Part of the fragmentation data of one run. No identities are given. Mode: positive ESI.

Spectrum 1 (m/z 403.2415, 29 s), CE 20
| m/z | rel. int. |
|---|---|
| 54.0060 | 10 |
| 87.9140 | 10 |
| 129.1049 | 10 |
| 144.0511 | 10 |
| 149.8313 | 10 |
| 182.1265 | 10 |
| 197.0095 | 66 |
| 204.0045 | 10 |
| 218.8647 | 51 |
| 403.2463 | 100 |

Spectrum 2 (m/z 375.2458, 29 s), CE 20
| m/z | rel. int. |
|---|---|
| 57.0688 | 32 |
| 79.0816 | 6 |
| 119.9493 | 6 |
| 133.0311 | 6 |
| 137.8748 | 6 |
| 221.8624 | 6 |
| 247.7823 | 6 |
| 278.0091 | 6 |
| 300.2076 | 6 |
| 375.2456 | 100 |

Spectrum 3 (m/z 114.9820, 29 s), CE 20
| m/z | rel. int. |
|---|---|
| 52.0626 | 100 |
| 83.3877 | 100 |
| 103.2268 | 100 |

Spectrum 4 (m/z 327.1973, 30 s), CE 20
| m/z | rel. int. |
|---|---|
| 45.0326 | 100 |
| 61.0391 | 29 |
| 130.9763 | 32 |
| 170.9518 | 20 |
| 172.0132 | 29 |
| 174.8979 | 8 |
| 209.9330 | 20 |
| 239.0529 | 6 |
| 250.9989 | 13 |
| 269.0409 | 17 |

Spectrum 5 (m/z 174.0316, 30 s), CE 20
| m/z | rel. int. |
|---|---|
| 43.0167 | 100 |
| 46.9927 | 20 |
| 55.9335 | 50 |
| 72.9368 | 85 |
| 81.8903 | 20 |

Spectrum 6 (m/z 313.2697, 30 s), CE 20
| m/z | rel. int. |
|---|---|
| 45.0322 | 100 |
| 48.0513 | 16 |
| 167.0589 | 16 |
| 227.9838 | 16 |
| 230.2892 | 16 |
| 239.0400 | 65 |
| 290.3393 | 16 |

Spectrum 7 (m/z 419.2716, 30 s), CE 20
| m/z | rel. int. |
|---|---|
| 52.0331 | 9 |
| 75.9818 | 9 |
| 81.0477 | 9 |
| 86.9455 | 9 |
| 117.0585 | 15 |
| 233.8584 | 28 |
| 332.8976 | 21 |
| 339.9029 | 33 |
| 346.9931 | 26 |
| 419.2695 | 100 |

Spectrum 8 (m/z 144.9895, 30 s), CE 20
| m/z | rel. int. |
|---|---|
| 65.9977 | 100 |
| 111.9636 | 100 |
| 138.1850 | 100 |
| 141.0823 | 100 |

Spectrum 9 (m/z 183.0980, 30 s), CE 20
| m/z | rel. int. |
|---|---|
| 46.8581 | 22 |
| 55.8394 | 22 |
| 61.2545 | 22 |
| 62.9688 | 22 |
| 64.7536 | 22 |
| 96.5887 | 22 |
| 108.7670 | 22 |
| 110.4553 | 22 |
| 145.4921 | 22 |
| 152.0579 | 100 |

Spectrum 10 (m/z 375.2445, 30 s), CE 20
| m/z | rel. int. |
|---|---|
| 41.0381 | 10 |
| 158.0324 | 3 |
| 160.9183 | 3 |
| 167.0934 | 3 |
| 184.9200 | 3 |
| 186.9818 | 3 |
| 233.9486 | 14 |
| 241.9120 | 9 |
| 311.2938 | 15 |
| 375.2462 | 100 |

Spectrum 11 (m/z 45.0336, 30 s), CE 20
| m/z | rel. int. |
|---|---|
| 40.1118 | 100 |
| 41.7711 | 100 |

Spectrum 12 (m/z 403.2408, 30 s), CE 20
| m/z | rel. int. |
|---|---|
| 50.9111 | 16 |
| 56.0557 | 16 |
| 80.9498 | 100 |
| 126.1504 | 16 |
| 137.0050 | 16 |
| 160.8625 | 16 |
| 176.0794 | 16 |
| 238.1207 | 16 |
| 322.8427 | 49 |
| 403.2445 | 75 |

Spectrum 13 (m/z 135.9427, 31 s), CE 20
| m/z | rel. int. |
|---|---|
| 43.5511 | 69 |
| 51.9555 | 100 |
| 53.3772 | 69 |
| 56.1357 | 69 |
| 69.4326 | 69 |
| 69.7184 | 69 |
| 79.2019 | 69 |
| 90.0010 | 69 |
| 105.9044 | 69 |
| 110.6437 | 69 |

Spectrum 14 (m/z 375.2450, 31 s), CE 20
| m/z | rel. int. |
|---|---|
| 57.0320 | 8 |
| 93.0670 | 20 |
| 127.0523 | 3 |
| 203.2017 | 3 |
| 246.8925 | 3 |
| 261.0988 | 3 |
| 302.2644 | 3 |
| 326.8031 | 10 |
| 338.3198 | 9 |
| 375.2431 | 100 |

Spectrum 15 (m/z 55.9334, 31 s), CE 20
| m/z | rel. int. |
|---|---|
| 45.2931 | 10 |
| 51.4768 | 10 |
| 55.9346 | 100 |

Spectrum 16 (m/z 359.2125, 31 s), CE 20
| m/z | rel. int. |
|---|---|
| 87.8668 | 12 |
| 166.9345 | 45 |
| 236.1505 | 12 |
| 236.9579 | 12 |
| 269.0775 | 12 |
| 320.8356 | 45 |
| 325.3984 | 12 |
| 326.7948 | 12 |
| 334.3963 | 12 |
| 359.2082 | 100 |

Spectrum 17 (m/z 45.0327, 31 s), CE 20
| m/z | rel. int. |
|---|---|
| 40.6411 | 24 |
| 42.0082 | 100 |
| 42.4299 | 24 |

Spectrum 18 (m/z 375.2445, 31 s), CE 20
| m/z | rel. int. |
|---|---|
| 51.9398 | 15 |
| 161.0937 | 16 |
| 180.8878 | 16 |
| 186.9560 | 4 |
| 214.8210 | 4 |
| 231.7417 | 4 |
| 246.0091 | 4 |
| 256.9503 | 4 |
| 260.1422 | 4 |
| 375.2477 | 100 |

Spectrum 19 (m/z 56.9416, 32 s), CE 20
| m/z | rel. int. |
|---|---|
| 41.9579 | 100 |
| 43.2198 | 20 |
| 47.8271 | 20 |
| 50.7375 | 20 |
| 50.8349 | 20 |
| 52.3692 | 20 |

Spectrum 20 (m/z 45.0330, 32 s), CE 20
| m/z | rel. int. |
|---|---|
| 42.9176 | 100 |

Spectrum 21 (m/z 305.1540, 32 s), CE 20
| m/z | rel. int. |
|---|---|
| 113.0606 | 16 |
| 187.1022 | 16 |
| 281.1997 | 16 |
| 305.1512 | 100 |

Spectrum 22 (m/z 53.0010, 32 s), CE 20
| m/z | rel. int. |
|---|---|
| 47.1145 | 20 |
| 53.0004 | 100 |

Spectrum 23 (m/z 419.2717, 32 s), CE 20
| m/z | rel. int. |
|---|---|
| 150.8759 | 10 |
| 160.0860 | 10 |
| 251.8364 | 10 |
| 281.2787 | 10 |
| 297.8159 | 10 |
| 316.8645 | 10 |
| 320.0901 | 10 |
| 321.8754 | 10 |
| 325.7501 | 10 |
| 419.2778 | 100 |

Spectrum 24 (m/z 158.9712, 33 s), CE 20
| m/z | rel. int. |
|---|---|
| 42.7890 | 20 |
| 47.8543 | 20 |
| 48.9488 | 20 |
| 52.1012 | 20 |
| 52.6118 | 20 |
| 56.9415 | 100 |
| 72.8580 | 20 |
| 76.6078 | 20 |
| 96.2121 | 20 |
| 128.1993 | 22 |

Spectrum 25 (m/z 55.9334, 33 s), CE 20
| m/z | rel. int. |
|---|---|
| 46.0184 | 17 |
| 55.9322 | 100 |

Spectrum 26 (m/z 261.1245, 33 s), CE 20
| m/z | rel. int. |
|---|---|
| 66.9087 | 17 |
| 82.9559 | 67 |
| 109.0426 | 17 |
| 159.9985 | 17 |
| 163.9731 | 70 |
| 172.8636 | 17 |
| 190.1676 | 100 |
| 223.2786 | 17 |
| 248.8126 | 17 |
| 259.0710 | 17 |

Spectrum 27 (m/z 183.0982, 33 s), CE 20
| m/z | rel. int. |
|---|---|
| 72.0446 | 100 |
| 165.0356 | 100 |
| 167.1625 | 100 |
| 168.9003 | 100 |
| 171.1198 | 100 |

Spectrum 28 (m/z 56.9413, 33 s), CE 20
| m/z | rel. int. |
|---|---|
| 42.1866 | 100 |
| 44.5169 | 100 |
| 45.2878 | 100 |
| 49.8913 | 100 |
| 50.1570 | 100 |
| 53.2395 | 100 |
| 53.2671 | 100 |

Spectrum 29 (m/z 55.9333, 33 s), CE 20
| m/z | rel. int. |
|---|---|
| 40.2952 | 17 |
| 49.7304 | 17 |
| 55.9318 | 100 |

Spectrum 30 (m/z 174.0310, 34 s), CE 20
| m/z | rel. int. |
|---|---|
| 45.0238 | 21 |
| 53.9702 | 21 |
| 72.9358 | 100 |
| 83.9974 | 21 |
| 133.9463 | 21 |
| 145.0113 | 88 |
| 158.0680 | 21 |

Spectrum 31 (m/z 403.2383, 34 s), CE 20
| m/z | rel. int. |
|---|---|
| 72.9412 | 18 |
| 103.0305 | 18 |
| 118.1025 | 18 |
| 213.7856 | 18 |
| 222.0403 | 18 |
| 232.2587 | 18 |
| 232.7429 | 18 |
| 332.3359 | 20 |
| 343.8515 | 100 |
| 403.2367 | 73 |

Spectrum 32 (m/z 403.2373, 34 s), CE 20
| m/z | rel. int. |
|---|---|
| 46.0142 | 64 |
| 228.9745 | 64 |
| 235.9525 | 64 |
| 250.7999 | 64 |
| 308.3225 | 71 |
| 311.2882 | 100 |
| 315.0820 | 64 |
| 324.2484 | 64 |
| 327.9722 | 64 |
| 356.3947 | 64 |

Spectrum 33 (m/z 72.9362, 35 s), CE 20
| m/z | rel. int. |
|---|---|
| 42.2887 | 9 |
| 48.4005 | 9 |
| 51.2763 | 9 |
| 52.5651 | 9 |
| 53.2739 | 9 |
| 55.9343 | 100 |
| 57.4195 | 9 |

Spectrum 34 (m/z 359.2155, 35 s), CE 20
| m/z | rel. int. |
|---|---|
| 131.0607 | 28 |
| 139.0658 | 28 |
| 142.8801 | 28 |
| 169.9007 | 28 |
| 170.0053 | 100 |
| 172.8585 | 72 |
| 174.2052 | 28 |
| 209.9357 | 100 |
| 228.9745 | 28 |
| 281.3051 | 28 |

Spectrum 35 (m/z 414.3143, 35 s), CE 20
| m/z | rel. int. |
|---|---|
| 43.0565 | 29 |
| 45.0324 | 47 |
| 70.0969 | 8 |
| 72.0152 | 46 |
| 133.0857 | 19 |
| 270.1091 | 25 |
| 271.1495 | 100 |
| 318.9571 | 28 |
| 334.8913 | 19 |
| 355.9290 | 48 |

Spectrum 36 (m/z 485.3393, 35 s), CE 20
| m/z | rel. int. |
|---|---|
| 71.0836 | 54 |
| 77.0928 | 12 |
| 82.9445 | 63 |
| 121.0607 | 100 |
| 142.1334 | 12 |
| 177.1115 | 57 |
| 247.9257 | 50 |
| 291.2368 | 59 |
| 295.8441 | 38 |
| 442.3178 | 47 |

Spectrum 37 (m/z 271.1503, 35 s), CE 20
| m/z | rel. int. |
|---|---|
| 45.0341 | 49 |
| 56.0472 | 76 |
| 77.9771 | 16 |
| 130.0173 | 16 |
| 130.9851 | 100 |
| 132.1046 | 16 |
| 133.8354 | 16 |
| 149.9039 | 53 |
| 151.9347 | 31 |
| 254.2403 | 20 |

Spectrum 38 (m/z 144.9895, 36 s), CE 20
| m/z | rel. int. |
|---|---|
| 52.0331 | 17 |
| 54.9690 | 17 |
| 56.9405 | 42 |
| 71.0846 | 17 |
| 77.0402 | 100 |
| 95.9703 | 17 |
| 136.8726 | 17 |

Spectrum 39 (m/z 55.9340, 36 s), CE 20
| m/z | rel. int. |
|---|---|
| 40.5921 | 11 |
| 45.9630 | 11 |
| 51.4204 | 11 |
| 55.9340 | 100 |

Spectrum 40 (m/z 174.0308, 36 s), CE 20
| m/z | rel. int. |
|---|---|
| 76.0695 | 100 |
| 113.1308 | 100 |
| 117.8703 | 100 |
| 131.8247 | 100 |
| 151.9667 | 100 |
| 171.1486 | 100 |

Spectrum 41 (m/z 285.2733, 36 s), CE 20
| m/z | rel. int. |
|---|---|
| 64.9523 | 20 |
| 96.9536 | 20 |
| 108.0502 | 20 |
| 130.8682 | 20 |
| 132.9001 | 98 |
| 144.9466 | 20 |
| 152.1116 | 100 |
| 211.0345 | 27 |
| 254.8785 | 20 |
| 262.9969 | 20 |

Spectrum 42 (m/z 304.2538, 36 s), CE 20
| m/z | rel. int. |
|---|---|
| 61.0370 | 52 |
| 70.9568 | 13 |
| 89.0494 | 13 |
| 126.9442 | 100 |
| 149.0781 | 13 |
| 165.8118 | 13 |
| 214.0982 | 13 |
| 298.8149 | 13 |

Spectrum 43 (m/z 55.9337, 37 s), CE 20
| m/z | rel. int. |
|---|---|
| 51.7207 | 32 |
| 55.9343 | 100 |

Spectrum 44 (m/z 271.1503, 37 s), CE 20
| m/z | rel. int. |
|---|---|
| 117.0527 | 22 |
| 123.8939 | 22 |
| 149.9358 | 100 |
| 168.9267 | 70 |
| 178.0767 | 22 |
| 182.9419 | 22 |
| 194.1327 | 22 |
| 215.0053 | 22 |
| 222.7951 | 22 |
| 240.1428 | 22 |

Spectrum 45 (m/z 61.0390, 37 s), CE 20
| m/z | rel. int. |
|---|---|
| 47.9119 | 100 |
| 56.1287 | 100 |
| 57.8036 | 100 |

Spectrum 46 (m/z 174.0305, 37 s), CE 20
| m/z | rel. int. |
|---|---|
| 47.0477 | 47 |
| 53.9391 | 47 |
| 55.9346 | 100 |
| 59.9332 | 47 |
| 69.0376 | 47 |
| 74.0325 | 47 |
| 74.1015 | 47 |
| 121.9787 | 47 |
| 127.0665 | 47 |
| 151.8698 | 47 |

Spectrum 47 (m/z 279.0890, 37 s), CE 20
| m/z | rel. int. |
|---|---|
| 55.9336 | 39 |
| 56.9403 | 42 |
| 100.9296 | 30 |
| 135.9442 | 36 |
| 158.9711 | 100 |
| 158.9841 | 18 |
| 160.9641 | 24 |
| 160.9845 | 45 |
| 162.8857 | 15 |
| 201.0383 | 40 |

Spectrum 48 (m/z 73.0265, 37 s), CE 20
| m/z | rel. int. |
|---|---|
| 41.3880 | 100 |
| 52.0739 | 100 |
| 59.8456 | 100 |
| 62.9289 | 100 |

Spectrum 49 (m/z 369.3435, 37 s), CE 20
| m/z | rel. int. |
|---|---|
| 45.0333 | 100 |
| 61.0408 | 38 |
| 121.0655 | 31 |
| 129.0140 | 55 |
| 204.9413 | 30 |
| 227.1213 | 50 |
| 228.1237 | 47 |
| 301.2047 | 41 |
| 353.2030 | 36 |
| 369.3427 | 30 |

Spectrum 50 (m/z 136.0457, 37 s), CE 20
| m/z | rel. int. |
|---|---|
| 54.9690 | 100 |
| 61.8959 | 100 |
| 73.9920 | 100 |
| 107.9457 | 100 |

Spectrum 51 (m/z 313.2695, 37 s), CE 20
| m/z | rel. int. |
|---|---|
| 43.0535 | 100 |
| 77.0790 | 24 |
| 96.9567 | 24 |
| 118.0649 | 24 |
| 150.1855 | 24 |
| 158.1371 | 24 |
| 176.9064 | 86 |
| 181.8869 | 24 |
| 190.0158 | 24 |
| 222.0263 | 24 |

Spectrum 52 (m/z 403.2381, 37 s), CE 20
| m/z | rel. int. |
|---|---|
| 58.9517 | 11 |
| 77.8897 | 11 |
| 132.0666 | 11 |
| 161.0100 | 11 |
| 183.0822 | 11 |
| 249.2342 | 11 |
| 251.2432 | 11 |
| 284.8665 | 51 |
| 362.8003 | 43 |
| 403.2415 | 100 |

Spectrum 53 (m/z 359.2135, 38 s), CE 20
| m/z | rel. int. |
|---|---|
| 58.0405 | 6 |
| 64.0510 | 6 |
| 106.8901 | 6 |
| 107.8641 | 6 |
| 169.1172 | 19 |
| 187.8727 | 6 |
| 212.7825 | 6 |
| 262.8898 | 6 |
| 303.9281 | 6 |
| 359.2136 | 100 |

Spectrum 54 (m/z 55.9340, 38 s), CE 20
| m/z | rel. int. |
|---|---|
| 49.5688 | 100 |

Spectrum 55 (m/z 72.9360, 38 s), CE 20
| m/z | rel. int. |
|---|---|
| 48.8829 | 15 |
| 48.9774 | 15 |
| 50.0502 | 15 |
| 55.9336 | 100 |
| 59.1207 | 15 |
| 59.1606 | 15 |

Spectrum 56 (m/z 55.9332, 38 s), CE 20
| m/z | rel. int. |
|---|---|
| 42.4627 | 9 |
| 44.6197 | 9 |
| 45.7778 | 9 |
| 55.9329 | 100 |

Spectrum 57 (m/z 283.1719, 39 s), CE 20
| m/z | rel. int. |
|---|---|
| 41.0387 | 19 |
| 45.0328 | 100 |
| 51.9932 | 16 |
| 55.0540 | 28 |
| 57.0692 | 35 |
| 70.0390 | 15 |
| 133.0819 | 12 |
| 135.1134 | 10 |
| 170.4854 | 13 |
| 182.0104 | 9 |

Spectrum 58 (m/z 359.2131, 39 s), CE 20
| m/z | rel. int. |
|---|---|
| 69.9364 | 18 |
| 73.0298 | 18 |
| 76.0366 | 18 |
| 85.0160 | 18 |
| 100.0043 | 18 |
| 130.0317 | 18 |
| 136.0647 | 18 |
| 301.0690 | 53 |
| 318.9940 | 71 |
| 319.8460 | 100 |

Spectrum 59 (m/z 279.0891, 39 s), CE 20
| m/z | rel. int. |
|---|---|
| 72.9343 | 90 |
| 90.9473 | 61 |
| 114.9804 | 51 |
| 141.9744 | 63 |
| 142.9778 | 69 |
| 144.9580 | 76 |
| 158.9699 | 57 |
| 159.9724 | 73 |
| 162.9845 | 64 |
| 279.0904 | 100 |

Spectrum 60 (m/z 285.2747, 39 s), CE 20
| m/z | rel. int. |
|---|---|
| 42.0132 | 18 |
| 86.1195 | 18 |
| 105.9400 | 18 |
| 153.9182 | 20 |
| 184.9694 | 100 |
| 236.8999 | 18 |
| 239.9845 | 18 |
| 254.0311 | 18 |
| 264.1681 | 18 |

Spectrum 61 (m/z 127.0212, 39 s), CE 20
| m/z | rel. int. |
|---|---|
| 43.0196 | 18 |
| 50.9514 | 53 |
| 51.9400 | 75 |
| 56.9396 | 69 |
| 68.9811 | 92 |
| 81.0179 | 100 |
| 86.9909 | 82 |
| 87.9935 | 100 |
| 102.0123 | 94 |
| 112.1133 | 18 |

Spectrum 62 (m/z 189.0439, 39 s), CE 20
| m/z | rel. int. |
|---|---|
| 53.9645 | 15 |
| 59.0533 | 98 |
| 68.9817 | 65 |
| 68.9895 | 68 |
| 69.9823 | 74 |
| 86.9925 | 100 |
| 96.9863 | 50 |
| 105.0017 | 76 |
| 129.0225 | 89 |
| 179.0591 | 58 |

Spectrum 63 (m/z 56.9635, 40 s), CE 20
| m/z | rel. int. |
|---|---|
| 52.1352 | 8 |
| 56.9639 | 100 |

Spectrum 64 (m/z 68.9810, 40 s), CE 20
| m/z | rel. int. |
|---|---|
| 45.5314 | 100 |
| 50.3241 | 100 |
| 52.1715 | 100 |
| 54.2350 | 100 |

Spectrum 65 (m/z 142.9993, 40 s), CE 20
| m/z | rel. int. |
|---|---|
| 40.9694 | 100 |
| 56.9643 | 16 |
| 65.9813 | 7 |
| 71.9505 | 39 |
| 84.9583 | 23 |

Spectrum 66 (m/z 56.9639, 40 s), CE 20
| m/z | rel. int. |
|---|---|
| 48.1821 | 14 |
| 50.2516 | 14 |
| 56.9630 | 100 |

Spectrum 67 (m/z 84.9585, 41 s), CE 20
| m/z | rel. int. |
|---|---|
| 40.9690 | 100 |
| 42.9834 | 10 |
| 43.5710 | 4 |
| 55.9542 | 7 |
| 56.9642 | 50 |
| 71.9513 | 71 |
| 84.9591 | 10 |

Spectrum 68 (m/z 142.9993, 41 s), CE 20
| m/z | rel. int. |
|---|---|
| 40.9698 | 100 |
| 55.9567 | 9 |
| 56.9428 | 14 |
| 56.9636 | 40 |
| 57.0329 | 10 |
| 71.9507 | 24 |
| 84.9590 | 78 |

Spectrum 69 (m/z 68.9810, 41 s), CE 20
| m/z | rel. int. |
|---|---|
| 65.6305 | 19 |
| 68.9804 | 100 |

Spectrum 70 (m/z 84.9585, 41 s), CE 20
| m/z | rel. int. |
|---|---|
| 40.6880 | 9 |
| 40.9695 | 100 |
| 40.9796 | 17 |
| 41.0034 | 6 |
| 41.9875 | 6 |
| 42.0327 | 10 |
| 42.9854 | 11 |
| 55.9569 | 7 |
| 56.9639 | 43 |
| 71.9510 | 88 |

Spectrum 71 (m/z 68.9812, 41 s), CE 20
| m/z | rel. int. |
|---|---|
| 40.5690 | 100 |
| 47.8054 | 100 |
| 47.9543 | 100 |

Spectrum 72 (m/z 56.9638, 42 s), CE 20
| m/z | rel. int. |
|---|---|
| 45.5844 | 3 |
| 53.8306 | 3 |
| 55.3928 | 3 |
| 56.9639 | 100 |

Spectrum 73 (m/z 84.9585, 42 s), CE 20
| m/z | rel. int. |
|---|---|
| 40.9692 | 100 |
| 42.9837 | 3 |
| 55.9570 | 4 |
| 56.9637 | 32 |
| 71.9509 | 49 |
| 84.9583 | 10 |

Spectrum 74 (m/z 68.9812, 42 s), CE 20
| m/z | rel. int. |
|---|---|
| 41.9725 | 100 |
| 42.5098 | 100 |
| 52.8001 | 100 |
| 55.2397 | 100 |
| 64.7549 | 100 |

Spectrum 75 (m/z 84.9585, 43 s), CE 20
| m/z | rel. int. |
|---|---|
| 40.9694 | 100 |
| 41.0056 | 3 |
| 42.0333 | 4 |
| 56.9634 | 21 |
| 71.9508 | 38 |
| 84.9576 | 8 |

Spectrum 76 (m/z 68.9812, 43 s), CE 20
| m/z | rel. int. |
|---|---|
| 46.3153 | 100 |
| 58.0788 | 100 |
| 62.9252 | 100 |

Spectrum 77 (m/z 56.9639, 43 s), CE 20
| m/z | rel. int. |
|---|---|
| 40.9866 | 13 |
| 41.5175 | 2 |
| 41.9574 | 13 |
| 47.5102 | 2 |
| 56.9640 | 100 |

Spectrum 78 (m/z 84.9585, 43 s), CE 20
| m/z | rel. int. |
|---|---|
| 40.9694 | 100 |
| 55.9565 | 5 |
| 56.9639 | 24 |
| 71.9516 | 46 |

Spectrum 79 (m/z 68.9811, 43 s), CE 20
| m/z | rel. int. |
|---|---|
| 40.9864 | 100 |
| 56.3196 | 21 |

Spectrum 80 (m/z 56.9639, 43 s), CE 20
| m/z | rel. int. |
|---|---|
| 40.0213 | 2 |
| 40.9874 | 9 |
| 45.4042 | 2 |
| 56.9641 | 100 |

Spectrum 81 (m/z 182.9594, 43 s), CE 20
| m/z | rel. int. |
|---|---|
| 40.9864 | 100 |
| 41.9877 | 26 |
| 68.9813 | 96 |
| 93.9990 | 29 |
| 98.9759 | 35 |
| 108.9569 | 33 |
| 125.0691 | 24 |
| 144.9811 | 29 |
| 162.9905 | 77 |
| 163.9890 | 41 |

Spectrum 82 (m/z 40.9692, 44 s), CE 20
| m/z | rel. int. |
|---|---|
| 41.9155 | 100 |
| 55.5110 | 100 |
| 59.8918 | 100 |
| 76.0270 | 100 |
| 93.4556 | 100 |
| 138.0077 | 100 |
| 138.7176 | 100 |
| 184.5611 | 100 |
| 194.0013 | 100 |
| 197.5595 | 100 |

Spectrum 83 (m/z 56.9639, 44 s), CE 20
| m/z | rel. int. |
|---|---|
| 40.4031 | 1 |
| 56.9640 | 100 |

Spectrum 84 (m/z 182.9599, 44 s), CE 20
| m/z | rel. int. |
|---|---|
| 40.9880 | 79 |
| 64.9723 | 41 |
| 68.9812 | 54 |
| 84.9591 | 100 |
| 108.9592 | 41 |
| 113.0142 | 34 |
| 117.0409 | 54 |
| 126.9706 | 53 |
| 163.9897 | 35 |
| 172.9774 | 34 |

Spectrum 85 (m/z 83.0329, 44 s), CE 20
| m/z | rel. int. |
|---|---|
| 40.0024 | 23 |
| 40.9693 | 100 |
| 40.9871 | 62 |
| 41.9570 | 28 |
| 41.9868 | 23 |
| 56.9641 | 42 |
| 58.9977 | 12 |
| 71.9517 | 23 |

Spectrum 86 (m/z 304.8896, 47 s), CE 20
| m/z | rel. int. |
|---|---|
| 108.9597 | 29 |
| 109.9608 | 56 |
| 110.9568 | 51 |
| 183.9595 | 42 |
| 184.9574 | 67 |
| 202.9684 | 39 |
| 218.9804 | 35 |
| 219.9805 | 40 |
| 220.9785 | 100 |
| 262.0053 | 23 |

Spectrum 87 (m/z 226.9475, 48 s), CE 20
| m/z | rel. int. |
|---|---|
| 41.7711 | 7 |
| 62.0666 | 7 |
| 67.7379 | 7 |
| 69.1985 | 13 |
| 73.3391 | 7 |
| 73.7974 | 7 |
| 90.5117 | 7 |
| 90.9762 | 100 |
| 94.9322 | 7 |
| 99.2059 | 7 |

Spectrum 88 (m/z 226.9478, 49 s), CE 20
| m/z | rel. int. |
|---|---|
| 41.0832 | 16 |
| 41.9216 | 16 |
| 43.5034 | 16 |
| 45.8650 | 16 |
| 49.9168 | 16 |
| 62.1707 | 16 |
| 73.0540 | 16 |
| 90.9756 | 84 |
| 121.0625 | 100 |
| 141.9426 | 86 |

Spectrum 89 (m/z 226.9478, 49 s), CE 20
| m/z | rel. int. |
|---|---|
| 45.2011 | 21 |
| 45.9715 | 21 |
| 58.4760 | 21 |
| 80.6096 | 21 |
| 90.9746 | 100 |
| 97.4215 | 21 |
| 120.3955 | 21 |
| 124.8053 | 21 |
| 127.5382 | 21 |
| 127.7672 | 21 |

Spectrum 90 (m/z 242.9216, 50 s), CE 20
| m/z | rel. int. |
|---|---|
| 40.9608 | 100 |
| 82.9632 | 30 |
| 83.0072 | 14 |
| 101.0177 | 31 |
| 140.9669 | 37 |
| 164.9893 | 40 |
| 176.9378 | 15 |
| 202.9666 | 36 |
| 218.9788 | 24 |
| 219.9793 | 35 |

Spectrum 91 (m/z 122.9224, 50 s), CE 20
| m/z | rel. int. |
|---|---|
| 41.3880 | 20 |
| 42.0334 | 100 |
| 50.4513 | 20 |
| 57.2410 | 20 |
| 63.3761 | 20 |
| 86.4465 | 20 |
| 93.3113 | 20 |
| 111.6744 | 20 |

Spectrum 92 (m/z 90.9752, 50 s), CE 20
| m/z | rel. int. |
|---|---|
| 43.9543 | 100 |
| 51.9628 | 16 |
| 67.0540 | 16 |

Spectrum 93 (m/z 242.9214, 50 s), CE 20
| m/z | rel. int. |
|---|---|
| 40.2506 | 23 |
| 40.9614 | 100 |
| 82.9846 | 50 |
| 106.9488 | 56 |
| 108.9601 | 44 |
| 138.9709 | 56 |
| 182.9627 | 27 |
| 183.9612 | 36 |
| 218.9805 | 65 |
| 226.1156 | 24 |

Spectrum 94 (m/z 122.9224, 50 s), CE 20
| m/z | rel. int. |
|---|---|
| 45.5399 | 100 |
| 60.0282 | 100 |
| 67.2988 | 100 |
| 71.6183 | 100 |
| 78.5848 | 100 |
| 99.8472 | 100 |
| 111.1005 | 100 |
| 117.6520 | 100 |
| 119.8701 | 100 |

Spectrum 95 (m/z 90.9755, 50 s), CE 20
| m/z | rel. int. |
|---|---|
| 42.1713 | 56 |
| 46.7635 | 56 |
| 50.4066 | 56 |
| 55.4923 | 56 |
| 58.3090 | 56 |
| 65.6809 | 100 |
| 82.2549 | 56 |
| 84.8552 | 56 |
| 86.0626 | 56 |

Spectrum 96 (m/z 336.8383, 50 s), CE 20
| m/z | rel. int. |
|---|---|
| 46.9853 | 55 |
| 90.9745 | 100 |
| 91.9785 | 72 |
| 140.9133 | 17 |
| 194.5800 | 43 |
| 205.9559 | 29 |
| 219.9841 | 33 |
| 252.9324 | 96 |
| 260.9690 | 38 |
| 277.0616 | 72 |

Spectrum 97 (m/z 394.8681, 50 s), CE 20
| m/z | rel. int. |
|---|---|
| 41.0377 | 15 |
| 121.0626 | 14 |
| 122.9218 | 100 |
| 152.0690 | 17 |
| 176.9317 | 14 |
| 190.9106 | 35 |
| 250.9370 | 24 |
| 258.8925 | 35 |
| 281.0735 | 14 |
| 393.2010 | 15 |

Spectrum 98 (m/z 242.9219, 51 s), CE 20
| m/z | rel. int. |
|---|---|
| 40.9621 | 80 |
| 49.8103 | 18 |
| 50.4066 | 18 |
| 61.9651 | 18 |
| 75.8941 | 18 |
| 108.9618 | 80 |
| 182.9594 | 61 |
| 190.9854 | 59 |
| 202.9648 | 100 |
| 219.9842 | 78 |

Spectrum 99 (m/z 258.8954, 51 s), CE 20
| m/z | rel. int. |
|---|---|
| 40.9605 | 100 |
| 40.9705 | 35 |
| 56.1829 | 8 |
| 62.4411 | 8 |
| 84.9611 | 39 |
| 122.9226 | 66 |
| 124.9419 | 58 |
| 154.9446 | 73 |
| 214.9587 | 16 |
| 218.9478 | 48 |

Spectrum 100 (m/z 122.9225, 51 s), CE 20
| m/z | rel. int. |
|---|---|
| 42.5939 | 47 |
| 55.2023 | 47 |
| 58.8300 | 100 |
| 63.4887 | 47 |
| 65.0537 | 47 |
| 69.6318 | 47 |
| 76.6518 | 47 |
| 78.3676 | 47 |
| 85.9008 | 47 |
| 96.1597 | 47 |

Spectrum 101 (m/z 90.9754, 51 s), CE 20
| m/z | rel. int. |
|---|---|
| 40.7755 | 41 |
| 40.9121 | 41 |
| 44.5378 | 41 |
| 50.3085 | 41 |
| 55.9322 | 100 |
| 69.9916 | 41 |
| 71.5758 | 41 |
| 73.6436 | 41 |
| 74.4551 | 41 |
| 81.3451 | 41 |

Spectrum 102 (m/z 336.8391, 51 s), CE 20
| m/z | rel. int. |
|---|---|
| 40.9593 | 100 |
| 90.9745 | 26 |
| 158.9243 | 26 |
| 200.0387 | 46 |
| 215.9217 | 28 |
| 252.8833 | 25 |
| 256.8904 | 19 |
| 268.9431 | 39 |
| 274.8965 | 37 |
| 278.2133 | 23 |

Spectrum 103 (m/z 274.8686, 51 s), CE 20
| m/z | rel. int. |
|---|---|
| 40.9610 | 47 |
| 84.9583 | 35 |
| 122.9237 | 100 |
| 140.9151 | 57 |
| 170.9239 | 51 |
| 186.9195 | 32 |
| 207.0469 | 30 |
| 250.8503 | 34 |
| 250.9290 | 41 |
| 265.8896 | 38 |

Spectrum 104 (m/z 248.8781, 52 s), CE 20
| m/z | rel. int. |
|---|---|
| 56.9631 | 18 |
| 82.0469 | 7 |
| 95.1176 | 7 |
| 105.0001 | 34 |
| 112.8922 | 30 |
| 147.0470 | 36 |
| 164.1806 | 7 |
| 180.8908 | 100 |
| 187.0463 | 7 |
| 198.9937 | 7 |

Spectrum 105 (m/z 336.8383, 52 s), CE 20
| m/z | rel. int. |
|---|---|
| 40.9603 | 100 |
| 87.7181 | 12 |
| 90.9759 | 61 |
| 196.8690 | 36 |
| 198.8650 | 49 |
| 200.0370 | 45 |
| 200.8656 | 47 |
| 212.8674 | 58 |
| 218.9060 | 47 |
| 278.9698 | 54 |

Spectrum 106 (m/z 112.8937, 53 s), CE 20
| m/z | rel. int. |
|---|---|
| 50.5607 | 26 |
| 53.3497 | 26 |
| 56.5557 | 26 |
| 65.1831 | 26 |
| 65.2871 | 26 |
| 70.0640 | 100 |
| 73.6004 | 26 |
| 75.2056 | 26 |
| 84.7452 | 26 |
| 97.5363 | 26 |

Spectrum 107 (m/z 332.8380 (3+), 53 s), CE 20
| m/z | rel. int. |
|---|---|
| 40.9615 | 10 |
| 140.9164 | 12 |
| 170.9225 | 22 |
| 196.8657 | 100 |
| 198.8643 | 32 |
| 214.8346 | 19 |
| 214.9145 | 12 |
| 215.9209 | 12 |
| 218.9090 | 13 |
| 232.9240 | 21 |

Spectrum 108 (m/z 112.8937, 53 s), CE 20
| m/z | rel. int. |
|---|---|
| 51.9957 | 15 |
| 54.0371 | 100 |
| 62.9589 | 15 |
| 95.9041 | 15 |

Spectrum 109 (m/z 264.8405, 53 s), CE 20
| m/z | rel. int. |
|---|---|
| 40.9541 | 30 |
| 40.9611 | 51 |
| 84.9573 | 45 |
| 102.9681 | 30 |
| 112.9003 | 62 |
| 114.8928 | 22 |
| 191.0741 | 37 |
| 196.8654 | 100 |

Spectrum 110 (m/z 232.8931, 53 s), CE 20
| m/z | rel. int. |
|---|---|
| 82.0184 | 4 |
| 84.0768 | 18 |
| 116.0346 | 4 |
| 164.9185 | 100 |
| 212.8306 | 4 |
| 217.1210 | 13 |

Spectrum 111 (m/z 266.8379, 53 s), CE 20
| m/z | rel. int. |
|---|---|
| 40.9608 | 100 |
| 53.7027 | 16 |
| 60.0792 | 73 |
| 80.9466 | 23 |
| 85.2451 | 16 |
| 98.4949 | 16 |
| 116.3701 | 16 |
| 127.2047 | 16 |
| 177.9911 | 75 |
| 228.8985 | 36 |

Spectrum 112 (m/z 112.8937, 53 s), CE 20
| m/z | rel. int. |
|---|---|
| 43.0217 | 26 |
| 70.0650 | 100 |
| 100.0358 | 26 |
| 102.9237 | 26 |

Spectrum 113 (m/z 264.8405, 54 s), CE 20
| m/z | rel. int. |
|---|---|
| 40.9605 | 100 |
| 40.9704 | 44 |
| 102.9670 | 36 |
| 112.8923 | 32 |
| 133.7041 | 27 |
| 143.0002 | 21 |
| 148.0182 | 32 |
| 176.9113 | 31 |
| 196.8660 | 51 |
| 220.8708 | 29 |

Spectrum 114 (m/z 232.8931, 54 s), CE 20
| m/z | rel. int. |
|---|---|
| 60.9492 | 31 |
| 84.0802 | 100 |
| 164.9190 | 69 |
| 217.1557 | 85 |
| 228.7462 | 17 |

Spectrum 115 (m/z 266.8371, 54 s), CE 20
| m/z | rel. int. |
|---|---|
| 40.9596 | 79 |
| 46.9076 | 21 |
| 59.1256 | 21 |
| 80.9485 | 100 |
| 140.9052 | 81 |
| 162.8937 | 79 |
| 164.9161 | 71 |
| 198.8652 | 86 |
| 209.9946 | 24 |
| 248.8845 | 98 |

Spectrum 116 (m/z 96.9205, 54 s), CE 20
| m/z | rel. int. |
|---|---|
| 42.1111 | 100 |
| 62.3716 | 100 |
| 67.5427 | 100 |
| 69.4929 | 100 |
| 85.3961 | 100 |
| 88.2296 | 100 |
| 88.5281 | 100 |
| 94.2367 | 100 |

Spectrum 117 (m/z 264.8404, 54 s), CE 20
| m/z | rel. int. |
|---|---|
| 40.9602 | 44 |
| 40.9703 | 84 |
| 43.8587 | 8 |
| 48.8246 | 8 |
| 80.9470 | 100 |
| 91.2249 | 8 |
| 112.8919 | 66 |
| 180.8860 | 37 |
| 196.8730 | 38 |
| 204.8849 | 25 |

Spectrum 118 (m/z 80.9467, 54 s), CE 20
| m/z | rel. int. |
|---|---|
| 49.0324 | 100 |
| 50.0947 | 100 |
| 51.3337 | 100 |
| 75.5686 | 100 |

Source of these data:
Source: Homo sapiens
Acquired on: Bruker TIMS tof MS
Material: urine
Extract: untreated raw urine
Sample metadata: factor: Metabolite peak Area; sample source: Urine; chromatography: Reversed phase; Bruker Intensity Solo 1.8 C18-2 (2.1 × 100 mm 1.8 μm 90 Å)
Study: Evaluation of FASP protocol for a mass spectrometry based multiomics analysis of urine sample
